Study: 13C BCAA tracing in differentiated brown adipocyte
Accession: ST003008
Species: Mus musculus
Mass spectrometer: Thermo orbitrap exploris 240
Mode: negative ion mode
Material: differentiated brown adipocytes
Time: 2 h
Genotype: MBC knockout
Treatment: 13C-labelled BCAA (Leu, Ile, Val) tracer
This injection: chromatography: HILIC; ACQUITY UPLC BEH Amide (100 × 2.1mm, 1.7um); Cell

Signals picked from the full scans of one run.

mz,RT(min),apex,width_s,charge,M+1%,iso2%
318.9217,6.12,1.2e5,9,-,-,-
167.0210,6.12,7.8e4,4,-,-,-
376.9631,6.12,6.1e4,8,-,-,-
515.1025,6.13,2.1e5,4,1,18,-
302.8905,6.13,6.5e4,9,-,-,-
220.9446,6.15,1.6e5,14,-,-,-
360.9317,6.15,1.3e5,9,-,-,-
278.9865,6.15,8.8e4,13,-,-,-
400.9244,6.15,7.5e4,10,-,-,-
442.9351,6.15,7.2e4,11,-,-,-
96.9698,6.18,2.7e5,3,-,-,-
116.9725,6.18,2.4e5,3,-,-,-
213.0172,6.18,2.3e5,3,-,-,-
288.0619,6.18,1.5e5,3,-,-,-
215.0328,6.18,1.3e5,3,-,-,-
103.0037,6.18,1.2e5,8,-,-,-
119.9470,6.18,9.7e4,3,-,-,-
134.8947,6.18,9.6e4,4,-,-,-
98.9668,6.18,8.7e4,3,-,-,-
215.0143,6.18,8.5e4,3,-,-,-
208.9346,6.18,8.3e4,3,-,-,-
118.9696,6.18,7.0e4,3,-,-,-
262.9552,6.20,2.6e5,14,1,6,-
344.9577,6.20,1.9e5,12,1,10,8
302.9478,6.20,1.4e5,12,-,-,-
165.0529,6.20,8.6e4,20,-,-,-
286.9165,6.20,6.1e4,12,-,-,-
193.9860,6.22,1.2e5,3,-,-,-
299.0065,6.22,8.8e4,19,-,-,-
500.6575,6.22,7.6e4,4,2,46,-
172.0251,6.23,1.8e5,3,-,-,-
120.0294,6.23,1.8e5,23,1,9,-
426.9611,6.23,1.2e5,10,-,-,-
384.9504,6.23,1.2e5,10,1,11,-
360.9891,6.23,1.1e5,12,-,-,-
251.0773,6.23,9.6e4,6,-,-,-
166.0621,6.23,9.0e4,6,-,-,-
466.9538,6.23,8.7e4,8,1,13,-
508.9644,6.23,8.0e4,9,1,13,-
381.0090,6.23,6.3e4,16,-,-,-
250.0181,6.23,6.2e4,6,-,-,-
442.9925,6.25,6.8e4,11,-,-,-
368.9190,6.25,6.7e4,8,-,-,-
450.9224,6.25,6.6e4,8,-,-,-
223.0281,6.27,2.2e5,3,1,9,-
163.0248,6.27,7.5e4,11,-,-,-
574.9938,6.27,6.2e4,6,-,-,-
127.0013,6.29,1.5e5,17,-,-,-
187.0976,6.29,6.7e4,7,-,-,-
108.0124,6.30,4.8e5,3,-,-,-
306.0403,6.30,3.5e5,3,1,7,-
328.0223,6.30,8.6e4,4,-,-,-
190.0155,6.32,6.8e5,4,1,5,-
312.0114,6.32,1.3e5,4,-,-,-
394.0138,6.32,1.0e5,4,-,-,-
377.9825,6.32,9.2e4,3,-,-,-
295.0243,6.32,8.0e4,3,-,-,-
459.9858,6.32,6.8e4,4,-,-,-
192.9901,6.33,5.0e5,3,-,-,-
518.1022,6.33,4.8e5,4,1,17,-
272.0187,6.33,2.0e5,4,-,-,-
281.9778,6.33,1.4e5,3,-,-,-
354.0212,6.33,1.3e5,4,-,-,-
286.0604,6.33,1.2e5,3,-,-,-
165.0193,6.33,1.1e5,6,-,-,-
295.9799,6.33,1.0e5,4,-,-,-
230.0081,6.33,9.9e4,4,-,-,-
119.9761,6.33,7.8e4,3,-,-,-
540.0842,6.33,6.9e4,4,-,-,-
188.0023,6.33,6.2e4,5,-,-,-
374.0936,6.34,3.6e5,4,1,13,-
315.0809,6.34,2.0e5,6,1,10,-
311.0986,6.34,6.2e4,5,-,-,-
195.0510,6.36,6.7e5,3,-,-,-
194.9059,6.36,3.6e5,12,-,-,-
235.9536,6.36,2.0e5,6,-,-,-
116.9286,6.36,1.6e5,16,-,-,-
278.0006,6.36,1.1e5,4,-,-,-
126.9051,6.36,9.6e4,24,-,-,-
240.0362,6.36,9.0e4,18,-,-,-
197.0429,6.36,8.4e4,20,-,-,-
236.9529,6.36,7.4e4,13,-,-,-
154.9474,6.36,7.4e4,10,-,-,-
181.0479,6.36,7.1e4,5,-,-,-
133.0143,6.36,7.1e4,6,-,-,-
232.9791,6.36,6.9e4,17,-,-,-
185.0204,6.37,5.2e5,3,-,-,-
305.0450,6.37,4.2e5,4,1,11,-
327.0465,6.37,2.8e5,4,-,-,-
203.0286,6.37,2.0e5,5,-,-,-
409.0491,6.37,1.7e5,4,-,-,-
115.0037,6.37,1.2e5,3,-,-,-
114.0197,6.37,1.1e5,3,-,-,-
246.0593,6.37,9.4e4,9,-,-,-
313.9312,6.37,7.0e4,4,-,-,-
114.9363,6.37,6.1e4,6,-,-,-
121.0885,6.38,5.0e5,12,-,-,-
352.9449,6.38,1.3e5,3,-,-,-
204.9706,6.40,2.3e5,13,-,-,-
516.9517,6.40,2.3e5,3,-,-,-
434.9484,6.40,2.1e5,2,-,-,-
247.9846,6.40,8.0e4,2,-,-,-
119.0171,6.41,5.2e5,6,-,-,-
239.0773,6.41,4.1e5,5,-,-,-
316.0504,6.41,2.7e5,2,-,-,-
237.0616,6.41,2.0e5,9,-,-,-
179.0381,6.43,8.5e5,6,-,-,-
512.9866,6.43,5.4e5,6,-,-,-
334.0499,6.43,5.0e5,5,-,-,-
171.0275,6.43,4.6e5,5,-,-,-
143.9914,6.43,4.4e5,8,-,-,-
498.0557,6.43,4.4e5,4,-,-,-
252.0466,6.43,3.4e5,5,-,-,-
639.9564,6.43,2.6e5,6,-,-,-
127.9966,6.43,1.6e5,7,-,-,-
505.4726,6.43,1.1e5,5,-,-,-
832.9838,6.44,9.3e5,3,1,23,-
616.4967,6.44,9.2e5,4,2,47,-
627.9762,6.44,8.9e5,5,2,58,-
762.9610,6.44,7.0e5,6,-,-,-
778.9925,6.44,5.7e5,4,-,-,-
803.9628,6.44,5.4e5,4,2,52,-
710.4799,6.44,5.2e5,3,-,-,-
604.0153,6.44,4.5e5,3,-,-,-
809.5237,6.44,4.5e5,3,-,-,-
721.9602,6.44,4.2e5,5,-,-,-
76.2565,6.44,3.9e5,4,-,-,-
331.0004,6.44,2.9e5,4,-,-,-
688.9734,6.44,2.6e5,6,-,-,-
413.0028,6.44,2.5e5,4,-,-,-
822.9828,6.44,2.4e5,4,-,-,-
82.0034,6.44,2.3e5,5,-,-,-
478.9748,6.44,2.1e5,5,-,-,-
335.0340,6.44,2.0e5,4,-,-,-
155.0326,6.44,2.0e5,6,-,-,-
470.0221,6.44,1.9e5,4,-,-,-
403.0000,6.44,1.8e5,7,-,-,-
248.9970,6.44,1.7e5,6,-,-,-
566.4712,6.44,1.5e5,5,-,-,-
657.4981,6.45,9.0e5,3,-,-,-
791.9821,6.45,8.8e5,4,2,66,-
122.0224,6.45,8.2e5,9,-,-,-
575.4951,6.45,8.1e5,4,-,-,-
586.9744,6.45,8.0e5,4,-,-,-
594.9900,6.45,7.8e5,3,-,-,-
553.0119,6.45,7.7e5,4,-,-,-
203.0742,6.45,7.6e5,4,-,-,-
739.5021,6.45,7.4e5,4,2,110,-
821.5048,6.45,6.9e5,3,2,82,-
614.9864,6.45,6.4e5,6,-,-,-
635.9915,6.45,6.0e5,4,-,-,-
203.0863,6.45,5.8e5,5,-,-,-
696.9891,6.45,5.6e5,6,-,-,-
645.5166,6.45,5.4e5,3,-,-,-
545.9729,6.45,5.1e5,6,2,42,-
885.9662,6.45,4.7e5,3,-,-,-
669.4791,6.45,4.0e5,4,-,-,-
635.0146,6.45,3.4e5,5,-,-,-
658.9758,6.45,3.4e5,6,-,-,-
560.9779,6.45,3.1e5,7,-,-,-
860.9954,6.45,3.0e5,5,-,-,-
116.9725,6.45,3.0e5,5,-,-,-
587.4764,6.45,2.8e5,6,-,-,-
595.4918,6.45,2.7e5,4,-,-,-
320.9972,6.45,2.5e5,6,-,-,-
201.0710,6.45,2.2e5,4,-,-,-
802.9539,6.45,1.9e5,6,-,-,-
362.9816,6.45,1.8e5,3,-,-,-
722.4607,6.45,1.7e5,6,-,-,-
729.9752,6.45,1.6e5,4,-,-,-
884.9565,6.45,1.5e5,4,-,-,-
740.9790,6.45,1.4e5,7,-,-,-
680.9581,6.47,5.8e5,7,1,26,-
504.9711,6.47,3.5e5,7,-,-,-
606.9705,6.47,3.4e5,6,2,40,-
647.9725,6.47,3.1e5,6,-,-,-
142.9962,6.47,3.1e5,10,-,-,-
524.9673,6.47,2.6e5,7,-,-,-
194.9886,6.47,1.9e5,6,-,-,-
186.0384,6.47,1.8e5,3,-,-,-
532.9829,6.48,6.1e5,9,-,-,-
450.9796,6.48,5.0e5,13,-,-,-
304.0393,6.48,4.3e5,4,-,-,-
468.0450,6.48,3.9e5,3,-,-,-
598.9550,6.48,3.7e5,9,-,-,-
386.0418,6.48,3.4e5,3,-,-,-
565.9693,6.48,2.6e5,7,-,-,-
74.0247,6.50,5.3e5,3,-,-,-
368.9764,6.50,4.1e5,13,-,-,-
222.0360,6.50,3.8e5,3,-,-,-
72.0091,6.50,2.8e5,3,-,-,-
292.0163,6.50,2.7e5,3,-,-,-
154.9474,6.50,1.7e5,3,-,-,-
483.9657,6.50,1.5e5,3,-,-,-
262.0286,6.50,1.5e5,3,-,-,-
100.9856,6.50,9.9e4,9,-,-,-
577.9501,6.50,9.3e4,3,-,-,-
173.9575,6.50,9.1e4,3,-,-,-
298.1145,6.50,7.3e4,3,-,-,-
281.1079,6.51,5.2e5,7,1,16,4
